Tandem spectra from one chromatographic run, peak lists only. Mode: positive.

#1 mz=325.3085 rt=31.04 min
#ProductMz  intensity
95.0850  100
97.1007  99
109.1009  94
123.1166  81
111.1165  81
307.2976  71
135.0802  49
149.1321  41
121.1008  39
135.1166  34
137.1324  34
163.1479  31
99.0801  28
125.0956  26
107.0846  25
139.1110  25
151.1476  25
293.2952  21
153.1270  21
111.0798  20
97.0642  20
125.1323  20
289.2877  18
93.0692  17
282.3166  17
177.1646  16
165.1645  16
181.1680  15

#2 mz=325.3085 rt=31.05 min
#ProductMz  intensity
307.3234  100
241.1907  17
289.3355  16
255.2409  15
227.1917  14
213.1768  13
269.2256  12
199.1718  11
185.1611  9
171.1766  7
293.3499  5
157.1023  5
123.0917  4
267.2988  4
111.1344  4
143.1146  3
181.1632  3
109.1385  3
308.3496  3
97.0979  3
283.3435  3
135.1043  3
137.1580  3
85.1163  3
237.2342  2
95.1147  2
223.1573  2
275.3103  2

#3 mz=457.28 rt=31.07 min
#ProductMz  intensity
401.2705  100
331.2525  15
439.4191  12
440.3906  5
397.3271  4
195.1841  3
438.5289  2
191.2301  2
429.4005  1
412.4525  1
373.4609  1
355.4170  1
422.4702  1

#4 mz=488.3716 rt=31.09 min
#ProductMz  intensity
233.1532  100
251.1638  99
205.1585  53
209.1531  23
345.2049  16
135.0802  16
149.0957  16
191.1426  16
163.1478  13
215.1428  12
195.1377  11
177.0908  10
187.1479  10
165.1635  9
149.1322  9
453.3352  8
181.0854  8
163.0749  6
195.1013  6
153.0910  6
109.1007  6
123.0801  5
139.0751  5
163.1117  5
121.1008  5
153.1267  5
167.0699  5
173.1324  5

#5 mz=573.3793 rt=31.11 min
#ProductMz  intensity
555.3463  100
287.2647  24
286.3547  20
517.3255  15
461.4581  12
515.4586  11
556.4286  7
513.5475  6
537.5568  5
499.3167  4
531.4246  3
460.5550  3
516.5164  3
501.5816  3
527.1815  3
514.4448  3
564.5021  3
497.4835  2
529.6851  2
391.4482  2
419.4449  2
371.3937  2
485.3866  2
538.5036  2
285.1535  2
340.8803  2
511.4447  2
473.3884  2

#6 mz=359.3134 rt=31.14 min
#ProductMz  intensity
215.1425  100
149.0594  96
201.1268  65
135.0803  27
191.1064  27
340.3570  27
191.1788  23
187.1105  21

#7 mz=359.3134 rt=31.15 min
#ProductMz  intensity
341.2925  100
191.1537  13
149.0490  12
215.1750  12
342.2729  10
201.1772  6
303.2774  5
233.1962  5
275.2177  4
205.2192  4
219.2379  3
135.0811  3
257.0811  3
285.1760  3
261.2416  3
301.2365  3
137.1413  2
163.1328  2
111.1206  2
247.1264  2
187.0979  2
249.2020  2
217.2311  2
289.2523  2

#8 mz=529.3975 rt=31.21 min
#ProductMz  intensity
417.2177  100
473.2802  98
267.1136  19
211.0515  10
361.1554  7
392.8999  1
381.7908  1
436.3592  1
388.9029  1
518.4993  1

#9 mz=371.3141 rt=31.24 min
#ProductMz  intensity
259.1750  100
129.0434  34
147.0636  29
241.1764  28
353.3854  17
352.3665  7
111.0607  7
340.3960  4
355.0920  4
335.3406  3
371.3087  3
341.3835  3
315.2624  2
329.3687  2
354.3136  1
325.3510  1
311.3582  1
101.0656  1

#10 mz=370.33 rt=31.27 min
#ProductMz  intensity
352.3501  100
334.3345  19
340.3605  16
328.3286  13
312.3316  12
324.3445  8
353.2965  8
310.3462  5
323.3779  4
314.1996  3
95.1132  2
146.1353  2
244.1709  2
109.1467  2
149.1345  2
243.1085  1
284.2696  1
339.3713  1

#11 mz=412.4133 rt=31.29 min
#ProductMz  intensity
394.4020  100
395.3494  73
356.2323  45
300.9504  22
352.3412  14
357.1980  11
355.3273  8
376.4047  7
298.3396  6
377.2523  5
267.2656  4
324.6968  4
349.3679  4
384.2671  4
299.3482  3
371.3482  3
245.1097  3
257.3141  3
382.4196  3
287.2726  3
369.3224  3
385.4529  3
338.3747  3
351.2863  3
282.3234  3
217.1594  2
189.1186  2
353.3610  2

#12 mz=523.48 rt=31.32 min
#ProductMz  intensity
505.4713  100
506.5236  49
465.4924  19
487.5447  17
477.5799  15
463.5241  12
467.3134  11
449.3053  8
435.3773  6
491.4750  5
312.3461  4
349.3618  4
123.1353  4
421.4255  4
425.3816  4
479.4594  4
295.2010  4
405.4397  4
407.4345  4
495.6886  3
197.1167  3
397.4227  3
450.3831  3
488.3768  3
363.2974  3
321.2020  3
475.5519  2
311.3705  2

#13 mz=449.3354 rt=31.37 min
#ProductMz  intensity
431.4366  100
391.3759  16
413.4254  15
393.3193  12
389.3409  11
123.1404  9
430.7441  7
109.1283  6
432.3752  4
337.2656  4
165.1998  4
375.3454  4
137.0751  4
305.3404  3
207.2168  3
321.3406  2
376.2603  2
407.4984  2
349.4091  2
291.2245  2
307.3300  2
139.1784  2
365.4334  2
233.2314  2
253.2450  2
333.3951  2
223.2144  2
149.1279  2

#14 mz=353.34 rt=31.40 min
#ProductMz  intensity
353.3391  100
109.1008  23
123.1165  17
149.1321  15
111.1164  14
97.1006  12
151.1478  11
95.0850  10
191.1789  9
125.0957  8
335.3303  8
137.1322  8
317.3191  6
121.1009  6
165.1635  5
125.1322  5
163.1478  4
127.1115  3
167.1427  3
135.1167  3
177.1634  3
277.2880  3
107.0852  3
115.0748  3
297.1825  3
139.1120  2
193.1946  2
205.1948  2

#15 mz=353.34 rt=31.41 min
#ProductMz  intensity
335.3322  100
317.3611  43
336.3477  27
191.1956  25
149.1540  17
109.1071  13
111.1216  13
233.2682  9
193.2198  9
95.1088  9
165.1442  9
167.1715  8
297.2770  8
151.1346  7
177.2055  6
139.0521  6
247.2151  5
295.3585  5
179.2186  5
307.3235  4
209.2594  4
255.3160  4
279.2466  4
205.2474  3
309.3152  3
85.0600  3
219.2098  3
211.1652  3

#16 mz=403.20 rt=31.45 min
#ProductMz  intensity
347.1680  100
384.3954  34
385.3754  24
366.3707  18
329.2917  12
367.3605  5
291.1100  5
335.3745  4
149.1775  3
137.0348  3
193.1434  2
197.1142  2
386.3191  2
160.1893  2
235.2086  2
356.4120  2
319.3082  2
254.2710  2
342.4096  2
229.2518  1
203.2597  1
177.2121  1
189.1964  1
207.1595  1
179.2199  1
221.2574  1
357.4015  1
348.2946  1

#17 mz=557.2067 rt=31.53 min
#ProductMz  intensity
540.2143  100
539.5288  46
501.3488  21
340.0155  15
378.3308  13
538.3062  9
500.4069  8
521.4933  5
497.4044  5
483.4176  4
379.1527  3
499.4251  3
445.3147  3
548.8428  3
255.2152  3
371.2838  2
522.5261  2
442.4052  2
353.1691  2
510.7287  2
511.4805  2
441.2705  2
498.6533  2
480.5186  2
287.2917  2
482.4460  2
339.1748  2
444.4352  2

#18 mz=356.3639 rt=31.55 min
#ProductMz  intensity
338.3535  100
295.3272  13
310.3293  12
339.3193  12
300.2838  7
314.3688  5
296.3329  5
328.3029  5
324.3646  4
311.3294  3
321.3038  3
301.2620  3
243.2180  2
312.3026  2
268.2727  2
231.2007  1
283.2690  1
299.2643  1
284.3463  1
309.2650  1
269.1943  1
244.2480  1

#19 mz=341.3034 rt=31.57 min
#ProductMz  intensity
285.2660  100
267.2379  48
95.1086  34
97.0988  33
109.0988  27
81.0979  23
123.0843  21
111.1154  17
83.1040  13
137.0794  13
249.2258  12
85.0900  9
323.3125  6
165.1628  6
125.0736  6
139.1068  3
103.1131  3
193.1734  3
215.2727  2
89.0916  2
153.1288  2
167.1909  2
79.1126  2
71.0790  2
121.0463  2
135.1079  2
191.2366  2
93.1094  1

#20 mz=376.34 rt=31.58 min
#ProductMz  intensity
376.3425  100
359.4292  41
321.1654  33
358.4099  18
293.2896  5
320.3902  4
341.2802  3
123.1546  2
292.3208  2
302.2807  2
274.1642  1
157.0564  1
265.1157  1
361.3425  1
151.1896  1
233.1407  1
319.3358  1
299.3278  1
264.1843  1
330.6562  1
153.1976  1
303.3701  1
285.1799  1
229.2564  1
121.1334  1
349.3644  1
291.2792  1
149.0660  1

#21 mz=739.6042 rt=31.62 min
#ProductMz  intensity
721.5665  100
665.7126  39
399.3951  27
525.4284  25
680.5786  23
722.5959  23
679.5913  21
681.5582  21
663.3614  15
731.1884  15
603.4082  14
216.2276  13
683.4007  13
609.3956  12
627.3976  12
475.3598  11
639.5953  11
485.3586  10
473.4276  10
730.5230  10
581.4720  9
553.4181  9
242.1816  8
607.5310  8
655.2214  8
265.2273  8
641.7515  8
526.4209  8

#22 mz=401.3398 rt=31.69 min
#ProductMz  intensity
383.3936  100
365.3729  55
257.2499  8
175.1473  6
271.2302  6
355.3791  6
247.1776  5
275.2525  5
253.1916  4
229.1698  4
341.3553  4
219.2094  4
217.2515  3
215.1762  3
203.2036  3
159.1448  3
149.1149  3
285.2759  3
199.1687  3
201.1838  3
345.3146  3
189.1505  3
205.2605  3
239.2753  3
243.2806  3
231.2173  2
109.1454  2
384.3424  2

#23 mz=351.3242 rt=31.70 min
#ProductMz  intensity
137.1322  100
351.3228  98
109.1008  91
123.1165  86
183.1375  82
95.0850  67
333.3141  63
113.0593  55
151.1476  49
97.1007  40
111.1165  39
179.1790  33
165.1633  32
155.1064  32
141.0907  31
165.1269  27
179.1425  27
137.0957  25
249.2208  24
207.1740  23
197.1532  21
221.1896  20
315.3037  19
151.1113  18
193.1582  18
123.0801  16
193.1945  15
149.1320  15

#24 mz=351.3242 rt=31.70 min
#ProductMz  intensity
333.3200  100
315.2961  15
207.2029  14
267.2064  13
305.3344  12
253.2127  9
239.2098  9
165.1293  9
225.1369  8
281.2894  7
249.1919  7
221.2228  7
295.2416  7
183.1832  6
179.1845  6
151.0886  6
193.1592  6
137.1138  5
197.2144  5
211.1894  5
235.1618  5
155.1665  4
231.2091  3
263.2826  3
169.1565  3
163.1662  3
141.1004  3
189.1863  2

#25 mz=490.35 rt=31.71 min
#ProductMz  intensity
473.3885  100
434.2885  42
472.6833  16
433.3799  8
455.2513  5
378.2719  4
329.2724  3
377.2392  2
151.1345  2
471.5712  1
474.2100  1

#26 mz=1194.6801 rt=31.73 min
#ProductMz  intensity
1159.7775  100
1176.8447  86
1163.3114  84
1177.8530  83
649.1722  61
1108.7948  50
1132.9768  41
1006.8678  38
1179.8801  35
882.9645  34
1110.0804  31
457.2896  29
909.7650  28
836.8506  26
1099.0581  23
871.5934  23
875.4408  22
877.6958  21
785.8281  21
748.4570  20
1036.8910  20
309.1562  19
389.2508  19
929.2221  18
625.4329  18
361.3417  17
826.5736  17
538.6129  17

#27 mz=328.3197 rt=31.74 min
#ProductMz  intensity
298.3093  100
328.3202  81
280.2988  12
270.3148  4
97.1005  3
212.2363  3
310.3091  3
310.3458  3
156.1743  3
268.2984  2
98.0960  2
111.1165  2
267.2676  1
282.3147  1

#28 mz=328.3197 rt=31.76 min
#ProductMz  intensity
298.3332  100
310.3271  45
311.2581  16
253.1008  3
251.0766  2
254.1895  2
203.0993  2
175.1223  2
252.1219  2
301.3092  2
269.2737  1
286.2792  1
283.2908  1
271.2501  1
273.1815  1

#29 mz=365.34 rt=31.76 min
#ProductMz  intensity
123.1165  100
155.1063  82
109.1008  81
347.3291  67
113.0592  58
95.0849  54
307.2986  51
111.1164  46
137.1323  41
289.2881  39
151.1477  39
323.3292  38
97.1007  34
121.1008  28
329.3186  27
165.1635  26
137.0956  24
183.1379  23
135.1165  22
149.1318  20
163.1476  19
125.1321  19
139.1111  17
107.0851  15
179.1426  14
125.0956  14
99.0800  14
177.1628  13

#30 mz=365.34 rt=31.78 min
#ProductMz  intensity
347.3025  100
307.3394  14
123.1542  12
165.1400  11
289.2734  11
109.1209  10
309.3062  9
179.1680  8
151.0890  7
155.1033  6
111.1445  6
137.1288  6
207.1967  6
221.2166  6
348.2608  5
197.0882  5
189.2143  5
121.1427  5
239.2053  5
253.2593  4
281.3206  4
263.2294  4
320.3861  4
97.0483  4
125.1134  3
203.2385  3
245.2660  3
127.1568  3

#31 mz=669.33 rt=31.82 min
#ProductMz  intensity
652.3340  100
651.6185  58
295.2556  51
613.2574  30
227.2617  25
384.4301  20
340.0509  17
595.4881  17
650.5455  17
611.4778  16
312.2935  14
277.3221  13
328.3706  11
593.6933  11
557.4382  8
311.2862  8
467.4222  7
313.2161  7
571.4344  7
517.5125  7
494.5026  6
633.5605  6
537.5536  6
623.6639  6
625.4562  6
538.4368  6
551.0233  6
497.4619  6

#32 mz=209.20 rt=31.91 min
#ProductMz  intensity
191.1401  100
149.1084  71
167.0742  43
139.1530  9
135.0818  3
181.2248  2
189.0612  1
169.0915  1
173.2026  1

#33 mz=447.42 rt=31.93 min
#ProductMz  intensity
429.4305  100
289.1805  30
391.2592  22
141.0896  21
430.3771  16
307.2103  12
85.0954  8
389.3553  8
319.3484  8
99.1218  7
387.4562  6
411.4545  6
149.1675  6
277.2279  6
403.4128  6
109.1167  6
151.1270  5
431.1630  5
137.1375  5
359.4325  5
361.3047  5
235.2160  5
163.1225  5
303.2712  4
321.3099  4
191.1880  4
349.3438  4
401.4792  4

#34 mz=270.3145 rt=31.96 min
#ProductMz  intensity
71.0422  100
158.1473  8
253.2846  8
215.2600  4
228.0896  3
155.1232  3

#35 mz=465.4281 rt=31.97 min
#ProductMz  intensity
447.4187  100
109.1008  51
151.1478  36
123.1165  36
95.0850  23
111.1164  19
137.1322  19
97.1007  18
429.4078  16
163.1478  15
111.0800  11
191.1792  10
149.1321  10
139.1113  10
165.1634  10
125.1320  9
177.1636  9
121.1009  8
205.1948  8
137.0958  8
135.1167  6
193.1946  6
127.1115  6
179.1790  5
181.1584  4
167.1430  4
233.2254  4
153.1269  4

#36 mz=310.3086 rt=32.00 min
#ProductMz  intensity
293.2792  100
275.2813  53
240.2138  26
254.2469  24
226.2093  24
198.1651  16
184.0648  12
170.1688  8
268.3166  7
97.0893  5
156.1320  5
111.1154  5
125.1102  4
142.0885  4
135.1341  3
139.1389  3
163.1118  3
151.0932  3
177.2201  2
191.2464  2
128.1688  2
137.1812  2
95.0855  2
167.2158  2
121.1122  2
219.2565  2
181.2091  1
68.9980  1

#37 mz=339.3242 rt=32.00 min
#ProductMz  intensity
95.0850  100
109.1008  85
97.1007  52
123.1165  46
135.1165  37
121.1008  36
111.1165  29
256.2629  28
149.1321  25
137.1321  20
107.0851  19
303.3036  15
257.2659  14
283.1686  13
321.3143  13
93.0695  13
163.1480  12
99.0797  11
151.1481  11
113.0956  9
141.1273  8
127.1119  8
125.1325  8
177.1632  7
155.1432  7
97.0644  6
191.1782  6
205.1953  5

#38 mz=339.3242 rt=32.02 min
#ProductMz  intensity
321.3217  100
303.3016  34
339.3218  17
283.2257  12
123.1502  8
109.0833  8
81.1081  6
225.2020  6
125.1483  5
309.2982  5
135.1026  4
179.1543  4
177.2239  4
322.3145  4
151.0707  4
137.1542  3
207.2403  3
163.1079  3
255.3126  3
269.2045  3
191.2133  3
265.3166  3
247.2467  3
153.1293  2
227.1691  2
155.1478  2
167.0778  2
219.2318  2

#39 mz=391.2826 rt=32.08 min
#ProductMz  intensity
149.0103  100
279.1456  83
113.1145  28
167.0035  21
261.1241  16
373.4168  14
71.0913  14
335.2937  4
307.2737  3
333.3141  3
265.2741  2
293.2538  2
321.3430  2
233.1833  2
223.2078  2
247.2690  2
237.2700  1
205.2551  1
163.1603  1
355.4232  1
289.2826  1
137.1606  1
195.1900  1

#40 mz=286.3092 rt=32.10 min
#ProductMz  intensity
268.3076  100
269.2192  23
251.1822  3
230.2495  2
240.2812  2
223.2334  2
243.2140  2
250.2349  1
199.0853  1
227.2326  1
245.3048  1
177.1407  1
156.2021  1
202.2031  1
164.0886  1
217.2112  1
186.1834  1

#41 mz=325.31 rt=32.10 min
#ProductMz  intensity
325.3062  100
307.2984  45
95.0850  16
109.1007  15
97.1007  13
123.1164  11
289.2881  10
135.1165  9
149.1321  9
111.1164  8
121.1008  7
137.1324  6
107.0851  6
163.1476  5
139.1113  4
97.0642  4
135.0800  4
257.2473  4
282.3154  4
125.0958  4
111.0801  4
93.0695  3
125.1324  3
151.1483  3
177.1636  2
191.1795  2
99.0800  2
165.1633  2

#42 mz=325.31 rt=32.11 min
#ProductMz  intensity
307.2816  100
289.2873  29
257.1945  22
269.2416  10
123.0750  7
255.2859  7
267.2682  7
241.3019  7
111.0993  6
135.0897  6
137.1526  6
293.2362  6
283.2785  6
95.0714  6
149.1278  5
163.1431  5
97.0885  4
265.2647  4
227.1852  4
121.1221  4
109.0644  4
181.1160  4
233.2833  4
83.0755  4
191.2325  4
185.1880  3
280.1959  3
153.1012  3

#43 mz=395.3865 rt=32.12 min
#ProductMz  intensity
151.1478  100
109.1008  98
123.1165  81
111.1164  74
97.1006  61
137.1322  55
95.0850  44
165.1634  31
125.1320  27
191.1791  26
149.1320  25
127.1115  23
193.1944  17
233.2258  15
377.3766  14
177.1636  13
179.1792  13
163.1477  12
135.1166  12
167.1430  11
121.1007  10
169.1582  9
359.3663  8
253.2517  8
205.1942  7
141.1271  7
235.2411  7
211.2052  7

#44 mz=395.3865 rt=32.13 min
#ProductMz  intensity
377.3671  100
151.1432  43
359.3982  27
109.1131  21
123.1336  18
165.1528  17
193.2338  15
137.1792  13
351.3335  12
233.2389  12
111.1064  11
95.0865  10
191.1655  9
125.1317  9
335.3757  9
235.1885  8
354.4218  8
179.1947  8
253.1772  7
251.2241  7
293.2626  6
339.2321  6
207.2641  6
225.2708  6
177.1531  5
239.2905  4
309.3045  4
153.1644  4

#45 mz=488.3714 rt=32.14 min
#ProductMz  intensity
233.1530  100
251.1637  98
205.1583  58
209.1530  34
345.2052  27
195.1375  22
191.1427  19
135.0802  19
163.1477  15
215.1426  13
165.1634  13
187.1481  11
149.1320  10
177.0905  10
181.0856  10
135.1166  9
153.0905  9
109.1008  8
149.0955  8
453.3345  8
163.0750  7
139.0752  6
123.0803  6
151.1477  6
123.1164  5
163.1113  5
121.1006  5
219.0647  5

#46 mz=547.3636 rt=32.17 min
#ProductMz  intensity
530.5001  100
529.5087  51
489.3964  12
491.4144  11
528.5632  6
487.5042  5
475.3825  5
490.4713  5
419.2129  4
501.5215  4
515.5198  2
488.2697  2
363.1413  2
473.1186  2
435.4782  2
445.4800  2
505.5028  2
123.1251  2
502.5098  1
485.4850  1
457.4200  1
417.4143  1
309.1480  1
323.2622  1
473.9749  1
484.5513  1
538.2449  1
321.3540  1

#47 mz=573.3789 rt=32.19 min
#ProductMz  intensity
555.3639  100
515.3062  17
517.3244  11
554.4671  8
556.3229  7
461.3109  6
537.4955  4
513.4263  4
531.5771  3
286.3340  3
527.4537  3
499.4256  3
528.4089  3
459.2381  2
516.3928  2
538.4031  2
339.3565  2
529.4706  2
475.3928  2
335.2418  2
441.3847  2
473.3884  2
447.3116  2
518.3344  2
497.2480  2
509.3235  2
403.2675  2
435.4874  2

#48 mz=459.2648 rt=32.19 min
#ProductMz  intensity
403.2022  100
347.1395  42
366.4085  20
459.2632  10
212.2368  6
367.4112  6
339.3247  5
291.0769  5
91.0536  2
197.0361  2
340.3281  2
149.0589  1

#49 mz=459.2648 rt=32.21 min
#ProductMz  intensity
403.2423  100
441.4005  7
403.8665  3
339.3954  2
442.3562  2
347.2509  1
440.5382  1

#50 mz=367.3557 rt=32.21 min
#ProductMz  intensity
109.1008  100
123.1166  91
95.0850  62
97.1006  57
322.3091  51
111.1163  49
137.1321  46
151.1476  30
121.1011  29
135.1165  28
163.1479  21
149.1323  21
107.0850  21
311.1642  20
165.1630  18
111.0801  18
339.2310  17
99.0797  16
125.1321  15
339.3450  15
349.2164  13
283.1695  13
139.1112  13
177.1648  12
125.0953  11
197.0596  10
255.0998  9
97.0644  9

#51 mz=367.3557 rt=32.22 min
#ProductMz  intensity
349.3708  100
331.3698  16
311.2562  13
123.1294  9
339.2730  6
111.0999  6
151.1479  5
350.4227  5
293.2667  5
309.3511  5
137.1234  5
165.1904  4
95.1198  4
125.1598  4
225.2500  3
207.2536  3
181.1852  3
255.3060  3
251.2818  3
139.0956  3
265.2924  2
163.1741  2
241.2918  2
167.1665  2
321.3498  2
227.2603  2
247.2589  2
239.2425  2

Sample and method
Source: Homo sapiens
Acquired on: LTQ Orbitrap Velos
Preparation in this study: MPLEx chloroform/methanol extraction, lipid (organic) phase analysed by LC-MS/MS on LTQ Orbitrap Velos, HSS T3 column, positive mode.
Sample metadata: time: 48 h; treatment: icMERS-CoV infection; extract: MPLEx chloroform phase (lipids); method: lipidomics, positive mode, HSS T3 column, LTQ Orbitrap Velos; material: primary human microvascular endothelial cells
Data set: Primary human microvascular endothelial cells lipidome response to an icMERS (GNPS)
